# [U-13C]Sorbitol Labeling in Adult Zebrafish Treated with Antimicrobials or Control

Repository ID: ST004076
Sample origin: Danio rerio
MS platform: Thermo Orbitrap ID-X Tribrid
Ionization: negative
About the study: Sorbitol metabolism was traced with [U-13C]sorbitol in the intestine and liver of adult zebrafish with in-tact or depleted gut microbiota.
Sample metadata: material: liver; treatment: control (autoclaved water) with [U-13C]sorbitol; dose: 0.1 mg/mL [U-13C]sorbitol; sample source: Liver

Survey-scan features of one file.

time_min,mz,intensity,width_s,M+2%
11.39,87.009,8.6e3,40,-
11.39,145.014,5.2e3,8,-
11.40,223.021,3.6e3,13,-
11.40,111.020,3.4e3,4,-
11.41,121.031,5.0e3,10,-
11.43,229.012,5.5e4,13,-
11.43,141.013,4.3e3,2,-
11.44,141.013,5.0e3,3,-
11.44,260.975,4.0e3,19,-
11.46,146.966,7.1e4,20,-
11.47,151.043,3.1e3,10,-
11.49,179.046,3.1e3,14,-
11.51,94.981,4.1e4,5,-
11.51,75.009,9.3e3,46,-
11.51,121.031,4.7e3,8,-
11.52,196.940,3.0e3,6,-
11.53,73.029,3.0e4,17,-
11.53,113.989,3.4e3,40,-
11.54,122.025,3.5e3,19,-
11.55,558.064,4.7e4,8,4
11.55,114.936,2.9e4,12,-
11.56,580.046,3.5e3,7,-
11.58,151.043,3.8e3,14,-
11.58,223.021,3.4e3,4,-
11.59,322.045,1.9e4,8,-
11.60,123.902,1.1e5,66,-
11.60,147.030,5.5e4,8,-
11.60,75.009,4.9e3,3,-
11.61,125.900,4.4e4,7,-
11.61,221.060,1.1e4,9,-
11.61,232.010,1.0e4,8,-
11.61,243.011,4.2e3,8,-
11.62,192.018,1.1e4,7,-
11.63,180.030,5.0e3,56,-
11.63,314.013,3.0e3,9,-
11.64,129.020,3.4e3,5,-
11.64,88.004,3.1e3,6,-
11.65,120.038,2.4e4,4,-
11.65,115.040,6.6e3,19,-
11.65,141.012,4.4e3,8,-
11.65,145.050,4.4e3,52,-
11.66,125.900,5.3e4,4,-
11.66,94.981,5.1e4,13,-
11.66,140.917,3.4e3,14,-
11.67,87.003,3.0e3,33,-
11.68,202.079,7.2e3,47,-
11.69,143.035,6.6e3,44,-
11.69,141.013,3.1e3,2,-
11.70,103.040,3.4e4,51,-
11.70,114.936,3.3e4,19,-
11.70,121.032,4.4e3,4,-
11.70,134.865,3.4e3,19,-
11.71,68.996,4.6e4,9,-
11.71,83.025,2.1e4,51,-
11.71,445.053,1.8e4,7,-
11.71,132.868,9.5e3,17,-
11.72,255.233,2.0e4,50,-
11.72,141.014,8.1e3,4,-
11.72,177.040,3.4e3,22,-
11.73,606.074,4.9e4,7,6
11.73,302.533,1.2e4,7,-
11.73,628.056,4.8e3,8,-
11.75,78.959,9.9e4,15,-
11.75,162.982,4.3e4,52,-
11.75,143.991,4.5e3,25,-
11.75,134.866,4.3e3,12,-
11.76,143.107,3.9e3,52,-
11.77,78.959,7.9e4,3,-
11.77,99.020,5.0e3,39,-
11.78,82.041,6.1e3,34,-
11.78,106.041,3.5e3,11,-
11.78,87.009,3.2e3,3,-
11.79,113.000,4.4e3,3,-
11.80,270.101,5.8e3,47,-
11.81,145.014,1.0e5,8,-
11.81,141.014,8.6e3,4,-
11.82,128.010,3.4e3,44,-
11.82,85.029,3.4e3,14,-
11.82,174.986,3.1e3,40,-
11.84,101.024,3.2e4,13,-
11.84,341.025,8.7e3,10,-
11.84,129.019,4.9e3,13,-
11.84,173.423,3.0e3,23,-
11.85,613.140,3.5e3,9,-
11.86,141.020,2.9e4,37,-
11.86,281.004,3.8e3,10,-
11.87,508.025,3.2e3,10,-
11.88,134.894,3.7e3,16,-
11.88,256.236,3.2e3,19,-
11.89,114.936,2.9e4,2,-
11.89,172.025,4.0e3,8,-
11.89,261.028,3.7e3,10,-
11.91,94.981,4.1e4,5,-
11.91,217.003,3.5e4,48,-
11.91,448.004,1.2e4,9,-
11.91,190.035,5.1e3,8,-
11.91,98.025,4.1e3,51,-
11.91,151.043,3.8e3,20,-
11.92,156.946,1.3e4,30,-
11.92,223.021,4.0e3,4,-
11.93,101.061,3.0e3,2,-
11.94,121.031,4.5e3,8,-
11.95,146.966,5.1e4,3,-
11.95,68.996,3.8e4,11,-
11.95,120.038,2.0e4,5,-
11.96,118.993,1.1e4,25,-
11.97,111.020,4.3e3,13,-
11.98,182.989,1.0e5,4,-
11.98,125.900,4.0e4,2,-
11.98,99.006,3.2e4,45,-
11.98,181.009,4.8e3,40,-
11.98,116.928,3.6e3,10,-
11.98,109.041,3.5e3,6,-
11.99,127.015,3.8e3,4,-
12.01,146.966,8.1e4,5,-
12.01,125.900,3.3e4,2,-
12.02,114.936,3.2e4,14,-
12.02,87.009,9.5e3,9,-
12.02,204.970,3.2e3,8,-
12.03,96.970,1.2e5,2,-
12.03,115.004,2.9e4,2,-
12.05,78.959,4.3e4,4,-
12.06,115.041,3.6e3,7,-
12.07,125.900,3.2e4,6,-
12.08,106.041,3.1e3,8,-
12.09,259.015,3.3e3,7,-
12.10,71.014,8.5e3,4,-
12.10,147.948,3.2e3,9,-
12.10,217.994,3.0e3,5,-
12.11,96.970,8.4e4,6,-
12.13,96.970,7.8e4,7,-
12.13,71.014,1.9e4,4,-
12.13,99.008,3.9e3,7,-
12.13,371.037,3.6e3,11,-
12.15,260.028,4.0e3,3,-
12.16,217.992,6.1e3,10,-
12.17,293.178,3.9e3,5,-
12.19,117.020,3.9e3,10,-
12.19,157.125,3.6e3,15,-
12.20,133.018,4.5e4,8,-
12.20,133.019,1.1e4,8,-
12.21,78.959,2.0e4,3,-
12.22,96.970,7.8e4,2,-
12.23,96.970,7.8e4,2,-
12.25,319.044,3.5e3,10,-
12.26,78.959,2.0e4,3,-
12.29,384.033,5.5e3,10,-
12.31,96.970,9.1e4,16,-
12.31,162.982,3.9e4,5,-
12.31,141.019,2.4e4,27,-
12.31,120.038,2.0e4,11,-
12.32,141.012,4.5e3,4,-
12.32,146.024,4.2e3,60,-
12.32,184.001,3.4e3,10,-
12.34,165.020,3.2e3,10,-
12.35,248.974,4.1e3,6,-
12.35,156.001,3.5e3,28,-
12.36,165.019,9.3e3,16,-
12.36,179.046,3.2e3,55,-
12.37,123.902,1.0e5,22,-
12.38,73.030,3.4e4,51,-
12.39,125.900,4.1e4,5,-
12.39,71.014,1.7e4,6,-
12.39,181.009,6.6e3,21,-
12.40,134.894,3.9e3,24,-
12.42,120.038,1.9e4,4,-
12.42,143.991,9.1e3,20,-
12.43,174.959,3.8e3,16,-
12.44,181.010,5.1e3,8,-
12.46,246.981,5.3e3,19,-
12.46,286.973,3.7e3,16,-
12.47,127.897,7.3e3,66,-
12.47,116.972,3.5e3,19,-
12.48,76.970,5.4e3,11,-
12.49,278.941,5.5e3,19,-
12.49,111.020,4.5e3,20,-
12.49,116.928,4.5e3,15,-
12.49,300.925,3.1e3,4,-
12.51,114.936,3.3e4,34,-
12.52,223.020,7.9e3,60,-
12.52,202.079,6.9e3,61,-
12.52,204.970,6.2e3,17,-
12.53,259.023,8.6e4,2,-
12.53,130.087,2.3e4,66,-
12.53,201.027,3.4e3,13,-
12.53,270.942,3.1e3,17,-
12.54,113.000,3.7e3,6,-
12.55,99.006,4.9e4,50,-
12.55,207.014,7.2e3,12,-
12.55,156.998,3.1e3,9,-
12.56,89.026,3.4e3,22,-
12.58,87.009,1.1e4,60,-
12.58,106.041,3.2e3,15,-
12.60,78.959,3.4e4,4,-
12.61,259.028,1.6e4,10,-
12.61,261.028,6.8e3,2,-
12.62,96.970,1.1e5,5,-
12.62,115.041,3.2e3,5,-
12.62,281.248,3.2e3,14,-
12.63,112.052,7.7e3,5,-
12.64,78.959,4.1e4,4,-
12.64,135.030,1.7e4,12,-
12.64,152.986,7.5e3,7,-
12.64,423.029,4.2e3,11,-
12.64,121.031,3.9e3,6,-
12.65,341.026,3.3e4,9,-
12.65,541.034,4.9e3,8,-
12.66,519.052,1.1e4,7,-
12.66,425.081,7.4e3,9,-
12.66,262.032,7.3e3,7,-
12.66,281.004,6.9e3,10,-
12.66,75.009,5.1e3,3,-
12.66,119.032,3.2e3,2,-
12.67,96.970,1.2e5,4,-
12.67,434.986,4.0e3,10,-
12.68,78.959,4.4e4,9,-
12.70,96.970,1.0e5,5,-
12.70,121.031,6.2e3,5,-
12.70,199.001,6.1e3,10,-
12.71,112.052,4.2e3,4,-
12.71,151.043,4.0e3,48,-
12.72,248.973,7.7e3,63,-
12.72,127.001,3.6e3,67,-
12.73,566.051,2.1e4,9,-
12.74,293.176,1.3e4,63,-
12.74,587.030,8.8e3,10,8
12.74,132.868,6.6e3,57,-
12.74,147.030,5.5e3,38,-
12.75,155.002,1.1e5,5,-
12.75,141.020,3.0e4,17,-
12.75,116.072,1.2e4,64,-
12.76,129.056,7.2e3,36,-
12.76,173.423,3.0e3,13,-
12.77,96.970,8.3e4,28,-
12.77,247.166,7.1e3,12,-
12.77,171.102,3.1e3,36,-
12.79,125.900,3.7e4,5,-
12.80,145.050,3.8e3,50,-
12.81,117.019,1.3e4,59,-
12.81,141.013,5.5e3,7,-
12.82,125.900,3.6e4,4,-
12.82,114.936,2.9e4,5,-
12.82,143.021,9.1e3,61,-
12.82,123.989,3.4e3,7,-
12.83,88.004,5.3e3,31,-
12.84,128.035,8.3e3,61,-
12.84,114.019,3.2e3,13,-
12.85,124.041,3.2e3,5,-
12.86,246.981,5.1e3,23,-
12.87,157.123,1.3e4,64,-
12.87,131.035,6.3e3,62,-
12.87,181.009,6.3e3,27,-
12.87,149.944,5.7e3,63,-
12.87,147.030,3.8e3,4,-
12.89,68.996,4.6e4,31,-
12.90,103.040,3.4e4,42,-
12.91,75.009,1.0e4,35,-
12.93,141.020,1.8e4,55,-
12.93,143.991,9.4e3,25,-
12.93,142.996,4.4e3,32,-
12.94,82.041,6.1e3,54,-
12.94,134.866,3.8e3,19,-
12.94,103.956,3.6e3,22,-
12.95,125.900,4.0e4,7,-
12.96,156.946,2.1e4,25,-
12.96,196.938,1.1e4,27,-
12.97,121.031,4.6e3,5,-
12.97,135.045,3.2e3,25,-
12.98,162.982,4.4e4,58,-
12.98,127.015,6.9e3,62,-
12.98,204.970,5.8e3,23,-
12.98,124.040,4.5e3,60,-
12.99,88.041,3.5e3,4,-
13.01,156.946,2.2e4,2,-
13.01,78.959,1.7e4,7,-
13.01,204.972,4.1e3,5,-
13.02,278.941,7.1e3,22,-
13.03,182.989,1.2e5,60,-
13.03,114.936,4.1e4,5,-
13.03,402.995,2.5e4,8,-
13.04,123.902,1.1e5,5,-
13.04,115.040,5.6e3,31,-
13.04,286.973,3.2e3,24,-
13.05,125.900,4.8e4,2,-
13.05,112.052,1.2e4,32,-
13.07,125.900,3.2e4,4,-
13.08,123.902,1.1e5,7,-
13.08,143.071,3.4e3,54,-
13.09,114.936,3.6e4,11,-
13.09,120.038,2.1e4,4,-
13.09,118.993,1.3e4,32,-
13.09,243.009,8.4e3,66,-
13.09,174.992,5.5e3,64,-
13.09,141.013,5.4e3,4,-
13.09,147.030,4.1e3,6,-
13.10,82.041,3.2e3,10,-
13.11,83.025,2.1e4,61,-
13.11,116.934,1.1e4,64,-
13.11,147.030,4.2e3,6,-
13.12,121.031,6.0e3,14,-
13.12,145.050,3.5e3,13,-
13.12,106.041,3.3e3,10,-
13.13,78.959,1.5e4,6,-
13.13,111.020,5.2e3,37,-
13.13,113.000,3.6e3,2,-
13.15,341.025,3.9e3,7,-
13.16,168.981,2.4e4,7,-
13.16,147.946,1.3e4,63,-
13.17,141.023,3.8e3,5,-
13.18,94.981,6.3e4,28,-
13.18,220.944,3.1e3,5,-
13.18,262.955,3.0e3,5,-
13.20,141.013,5.6e3,4,-
13.20,162.940,5.2e3,5,-
13.21,87.009,4.9e3,9,-
13.21,250.039,4.1e3,6,-
13.21,236.918,3.0e3,6,-
13.22,120.038,1.3e4,4,-
13.22,119.037,1.1e4,32,-
13.22,158.994,5.7e3,2,-
13.22,248.975,3.4e3,5,-
13.23,117.020,6.7e3,6,-
13.24,125.900,2.9e4,8,-
13.24,116.935,3.7e3,4,-
13.24,129.057,3.3e3,5,-
13.25,158.994,1.4e4,2,-
13.25,112.052,4.1e3,4,-
13.25,121.031,3.4e3,5,-
13.26,78.959,9.3e3,3,-
13.28,103.041,5.5e3,5,-
13.28,120.039,4.2e3,4,-
13.28,99.007,3.2e3,5,-
13.31,78.959,4.9e4,6,-
13.31,156.928,4.4e3,10,-
13.31,156.954,3.2e3,5,-
13.32,180.030,1.6e4,6,-
13.33,294.903,1.6e4,11,13
13.34,156.986,3.7e4,4,-
13.34,392.881,7.7e3,11,-
13.34,132.946,7.0e3,16,-
13.34,252.491,5.2e3,6,-
13.34,179.046,5.0e3,6,-
13.34,130.088,3.2e3,6,-
13.35,156.987,4.9e4,6,-
13.35,158.994,4.5e4,6,-
13.35,490.858,4.0e3,6,-
13.36,505.990,7.9e4,7,3
13.36,310.935,4.5e4,11,-
13.36,543.946,2.3e4,7,-
13.36,426.023,1.9e4,8,-
13.36,312.933,8.0e3,11,-
13.36,212.957,6.2e3,8,-
13.36,134.047,4.0e3,5,-
13.37,142.975,2.3e4,17,-
13.37,256.968,1.2e4,14,-
13.37,263.475,4.2e3,9,-
13.38,78.959,8.5e4,4,-
13.39,158.971,7.9e3,5,-
13.39,314.980,3.9e3,9,-
13.39,134.944,3.5e3,11,-
13.40,354.943,2.1e4,10,7
13.40,450.923,1.8e4,10,-
13.40,408.912,1.4e4,9,-
13.40,214.913,1.3e4,2,-
13.40,581.901,6.8e3,6,-
13.40,452.920,6.0e3,7,-
13.40,548.900,3.4e3,7,-
13.40,149.945,3.1e3,4,-
13.41,96.960,1.6e4,4,-
13.41,354.924,5.3e3,10,-
13.41,296.901,4.1e3,11,-
13.41,176.962,8.3e3,4,-
13.41,263.478,4.6e3,6,-
13.41,132.947,4.3e3,7,-
13.41,88.988,3.1e3,5,-
13.42,174.963,6.4e4,16,-
13.42,222.941,5.1e3,6,-
13.42,410.910,3.6e3,9,-
13.43,96.960,3.0e4,2,-
13.43,184.987,1.0e4,6,-
13.43,157.996,5.4e3,13,-
13.43,114.937,4.7e3,6,-
13.43,544.801,4.1e3,9,-
13.43,252.493,4.1e3,10,-
13.43,434.949,4.0e3,10,-
13.43,273.940,3.9e3,3,-
13.43,294.963,3.5e3,7,-
13.44,214.911,6.1e4,10,-
13.44,506.844,2.3e4,9,-
13.44,274.932,8.8e3,9,-
13.44,255.971,8.2e3,12,-
13.44,446.823,5.6e3,10,-
13.44,157.998,5.1e3,9,-
13.44,604.822,3.6e3,2,-
13.44,286.845,3.1e3,9,-
13.45,464.789,4.3e4,8,-
13.45,428.831,1.1e4,8,-
13.45,353.949,6.6e3,12,-
13.45,97.977,4.5e3,4,-
13.45,75.009,4.3e3,3,-
